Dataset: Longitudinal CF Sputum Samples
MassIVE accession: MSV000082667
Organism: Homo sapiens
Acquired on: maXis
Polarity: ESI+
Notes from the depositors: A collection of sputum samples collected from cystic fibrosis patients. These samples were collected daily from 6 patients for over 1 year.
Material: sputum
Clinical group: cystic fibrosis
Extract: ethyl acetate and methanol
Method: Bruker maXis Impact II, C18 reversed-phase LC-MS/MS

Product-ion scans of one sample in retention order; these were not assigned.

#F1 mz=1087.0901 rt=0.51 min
166.0856   13;
922.0103   100;
923.0151   20

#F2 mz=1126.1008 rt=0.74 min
146.0575   5;
188.0697   100;
189.0747   9;
205.0962   87;
206.1000   10;
922.0139   38;
923.0112   5

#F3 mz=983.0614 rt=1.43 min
483.1680   6;
484.8257   7;
562.4312   6;
620.0695   8;
637.4382   6;
665.1295   6;
680.0343   6;
697.9438   6;
724.8717   10;
743.8884   7;
922.0112   100;
922.1047   6;
922.3482   6;
923.0077   30

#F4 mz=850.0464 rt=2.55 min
467.2184   8;
491.1772   10;
499.2179   8;
545.2978   7;
577.8716   11;
620.0970   8;
663.7256   9;
675.9681   10;
680.4937   9;
725.9454   8;
750.2155   8;
786.3569   13;
807.9993   100;
850.0456   13

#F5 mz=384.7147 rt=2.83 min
102.0558   40;
110.0695   77;
120.0816   26;
129.1046   68;
130.0857   39;
136.0749   100;
155.0795   63;
211.1438   49;
229.1540   47;
244.1656   84;
276.1500   27;
325.1859   57;
341.1807   26;
358.2093   33

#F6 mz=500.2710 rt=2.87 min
86.0971   21;
129.1014   44;
157.1337   18;
197.1307   17;
222.1228   16;
229.1554   20;
240.1364   32;
243.1350   27;
260.1934   18;
351.1628   18;
369.1763   30;
399.2376   16;
498.3013   61;
500.2696   100

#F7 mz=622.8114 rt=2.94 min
116.0712   9;
203.1018   100;
227.1064   10;
231.0999   11;
244.1305   10;
301.1158   15;
416.1913   11;
441.1652   10;
507.2671   19;
521.2780   9;
606.2601   10;
619.2584   10;
621.2828   20;
622.8126   10

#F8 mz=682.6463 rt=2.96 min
110.0724   17;
116.0717   14;
155.0822   10;
203.1037   11;
215.1377   17;
244.1234   16;
267.1054   10;
470.2931   11;
643.9534   28;
644.2845   37;
677.3208   13;
680.2934   12;
680.3652   36;
682.6458   100

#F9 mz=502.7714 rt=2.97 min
86.0960   55;
118.0846   58;
129.1028   85;
145.0966   61;
173.0945   56;
189.1227   100;
240.1348   78;
243.1313   76;
280.1622   78;
369.1773   59;
399.7069   59;
435.2279   50;
474.2267   76;
500.2668   100

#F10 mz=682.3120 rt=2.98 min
110.0734   9;
116.0705   12;
129.1054   10;
229.1548   10;
456.2139   9;
637.9663   9;
639.6061   9;
643.9514   34;
644.2922   18;
644.6216   16;
673.3265   9;
680.3276   16;
680.3715   12;
682.3112   100

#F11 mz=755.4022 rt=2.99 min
230.1118   97;
325.1507   22;
327.2068   38;
342.1784   18;
343.1972   84;
385.2170   19;
398.2427   25;
413.2142   42;
438.2345   35;
498.3021   42;
509.2722   50;
526.2984   100;
527.2974   47;
755.3982   92

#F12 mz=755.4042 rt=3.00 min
214.1176   23;
230.1127   93;
273.1565   21;
325.1510   26;
343.1974   60;
385.2180   18;
398.2386   38;
413.2144   59;
481.2756   31;
498.3020   32;
509.2765   23;
526.3010   100;
527.3007   22;
755.4037   68

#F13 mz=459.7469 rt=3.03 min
86.0974   49;
120.0819   27;
129.1012   54;
175.1091   34;
187.1065   36;
201.1235   53;
212.1004   29;
215.1383   100;
219.1367   37;
229.1174   44;
229.1540   84;
230.0759   52;
230.1564   40;
272.1572   73

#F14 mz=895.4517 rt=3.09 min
147.0761   3;
203.1045   9;
244.1269   4;
413.2418   5;
483.2184   7;
518.2313   3;
665.3515   3;
676.3384   3;
693.3565   22;
694.3560   9;
852.4784   4;
893.3544   3;
893.4537   5;
895.4511   100

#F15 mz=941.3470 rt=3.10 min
187.1070   11;
273.1555   12;
274.0909   12;
366.1348   11;
501.1766   17;
590.0601   11;
630.2008   19;
648.2137   21;
695.3577   13;
776.2656   23;
924.3306   11;
938.4808   13;
939.4492   21;
941.3518   100

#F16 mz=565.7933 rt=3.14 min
129.1030   19;
136.0769   16;
182.0812   14;
201.1217   17;
226.1189   24;
229.1135   17;
239.1149   21;
243.1371   25;
390.1734   13;
557.2772   38;
557.7817   15;
563.2802   17;
564.2713   13;
565.7920   100

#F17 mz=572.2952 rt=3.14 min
187.1068   13;
215.1401   21;
229.1186   12;
229.1529   100;
230.1581   14;
231.0980   13;
243.1344   14;
245.0749   12;
328.2198   12;
330.1680   12;
345.1405   13;
442.2273   15;
507.2711   16;
570.3315   12

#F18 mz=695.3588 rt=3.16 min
110.0726   5;
215.1372   8;
244.0908   5;
373.1995   5;
407.1826   5;
481.2060   13;
481.2423   6;
482.2138   5;
515.2311   5;
692.3023   5;
692.3447   7;
693.3181   10;
693.3757   7;
695.3586   100

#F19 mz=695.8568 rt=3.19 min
215.1394   19;
244.0909   11;
384.1895   6;
481.2080   23;
497.2291   7;
515.2217   13;
574.7980   8;
588.2933   8;
678.2896   7;
684.3656   7;
692.3479   7;
693.3228   11;
694.3458   14;
695.8577   100

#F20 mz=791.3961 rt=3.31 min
173.0903   5;
185.0912   9;
229.1169   5;
230.1106   8;
286.1429   8;
286.1751   20;
357.2082   12;
435.1893   100;
436.1895   22;
437.1876   8;
506.2274   16;
789.4081   5;
789.4431   5;
791.3945   30

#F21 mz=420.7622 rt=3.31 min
86.0973   40;
110.0713   24;
120.0801   60;
129.1016   50;
136.0750   47;
143.1196   46;
155.0794   35;
171.1117   26;
199.1789   67;
218.1483   28;
247.1051   25;
284.1232   100;
307.6768   28;
397.2067   31

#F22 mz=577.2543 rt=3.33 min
120.0815   100;
166.0856   95;
185.1635   77;
187.0731   42;
201.1234   57;
215.1379   52;
229.1210   48;
229.1527   41;
231.0991   42;
263.1357   44;
277.1192   73;
294.1410   40;
444.2121   51;
484.2215   43

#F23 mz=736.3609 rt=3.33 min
215.1380   24;
226.1133   26;
244.0910   41;
251.1491   26;
279.1308   37;
306.1433   36;
364.1853   46;
414.1960   58;
509.2378   39;
528.2781   54;
693.3517   59;
694.3570   24;
719.3393   43;
736.3596   100

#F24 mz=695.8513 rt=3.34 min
244.0927   71;
245.0945   15;
357.1767   59;
358.1787   17;
497.2294   15;
514.2630   32;
574.3098   21;
574.8068   14;
596.3068   14;
613.3265   16;
674.3486   27;
674.8491   15;
684.3655   15;
695.8467   100

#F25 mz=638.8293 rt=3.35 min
115.0875   31;
120.0817   29;
215.1380   100;
229.1540   42;
295.1584   37;
382.2066   64;
400.2136   38;
414.2339   84;
436.2513   37;
464.2571   31;
481.2744   49;
526.3027   47;
636.3575   45;
637.3190   33

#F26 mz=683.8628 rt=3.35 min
129.1022   8;
229.1536   8;
233.1466   5;
286.1754   4;
369.1777   4;
467.2590   5;
470.2955   10;
483.2119   4;
618.8132   4;
674.3633   10;
681.3651   6;
682.3227   4;
682.3540   6;
683.8640   100

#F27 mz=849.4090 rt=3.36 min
229.1548   4;
348.1659   15;
371.1551   3;
502.2458   19;
503.2554   4;
560.2461   5;
561.2490   3;
639.2935   2;
661.2968   4;
662.2869   2;
808.0034   4;
831.3917   2;
847.4601   3;
849.4095   100

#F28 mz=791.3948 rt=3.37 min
173.0918   8;
185.0918   5;
233.0970   5;
251.1058   8;
268.1281   10;
286.1417   8;
286.1745   26;
357.2122   14;
417.1750   9;
435.1891   100;
436.1918   18;
437.1873   7;
506.2256   15;
791.3914   40

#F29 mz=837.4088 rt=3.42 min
187.1424   9;
301.1116   15;
441.1757   12;
458.1940   9;
515.2412   27;
623.2751   14;
629.3217   12;
638.2855   9;
655.3010   12;
672.3325   12;
794.4043   18;
820.3868   29;
821.3781   15;
837.4064   100

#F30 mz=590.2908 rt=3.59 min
136.0764   87;
182.0803   81;
193.0954   33;
201.1229   36;
215.1390   25;
229.1543   31;
239.1031   100;
263.1380   26;
293.1129   25;
350.1320   36;
421.2188   29;
439.2323   54;
440.2280   24;
588.3051   32
